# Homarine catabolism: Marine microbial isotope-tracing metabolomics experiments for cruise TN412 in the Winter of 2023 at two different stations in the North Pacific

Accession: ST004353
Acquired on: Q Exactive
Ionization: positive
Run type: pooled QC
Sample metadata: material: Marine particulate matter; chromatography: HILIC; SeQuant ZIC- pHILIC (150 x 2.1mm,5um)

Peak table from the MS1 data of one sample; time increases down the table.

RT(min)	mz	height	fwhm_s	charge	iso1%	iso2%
12.85	136.087	1.1e5	4	-	-	-
12.85	116.082	1.0e5	6	-	-	-
12.85	138.066	9.9e4	4	-	-	-
12.85	166.098	9.4e4	4	-	-	-
12.85	151.098	9.3e4	6	-	-	-
12.85	69.045	9.2e4	4	-	-	-
12.85	179.093	9.1e4	4	-	-	-
12.85	123.067	8.6e4	4	-	-	-
12.85	100.040	8.4e4	4	-	-	-
12.85	127.087	8.4e4	5	-	-	-
12.85	99.067	8.1e4	6	-	-	-
12.85	149.082	7.8e4	5	-	-	-
12.85	167.093	7.0e4	7	-	-	-
12.85	129.066	6.8e4	6	-	-	-
12.85	115.087	6.8e4	6	-	-	-
12.85	139.098	6.7e4	6	-	-	-
12.85	100.051	6.6e4	5	-	-	-
12.85	142.061	6.2e4	5	-	-	-
12.85	176.093	5.8e4	3	-	-	-
12.85	165.077	5.7e4	7	-	-	-
12.85	91.051	5.3e4	6	-	-	-
12.85	154.990	5.3e4	6	-	-	-
12.85	138.103	5.0e4	4	-	-	-
12.87	96.081	5.8e4	38	-	-	-
12.88	197.041	6.0e4	10	-	-	-
12.90	96.089	1.7e5	24	-	-	-
12.90	88.040	1.1e5	8	-	-	-
12.92	219.023	8.4e4	9	-	-	-
12.93	94.546	9.7e4	18	-	-	-
12.95	60.058	5.0e4	15	-	-	-
12.96	82.538	2.4e5	71	-	-	-
12.96	95.050	8.7e4	6	-	-	-
12.99	62.061	4.3e5	10	-	-	-
12.99	96.089	1.6e5	248	-	-	-
13.02	360.150	9.3e4	19	-	-	-
13.02	222.953	5.3e4	99	-	-	-
13.04	201.035	1.3e5	12	-	-	-
13.04	220.920	9.3e4	124	-	-	-
13.04	112.051	8.4e4	9	-	-	-
13.05	186.944	1.5e5	131	-	-	-
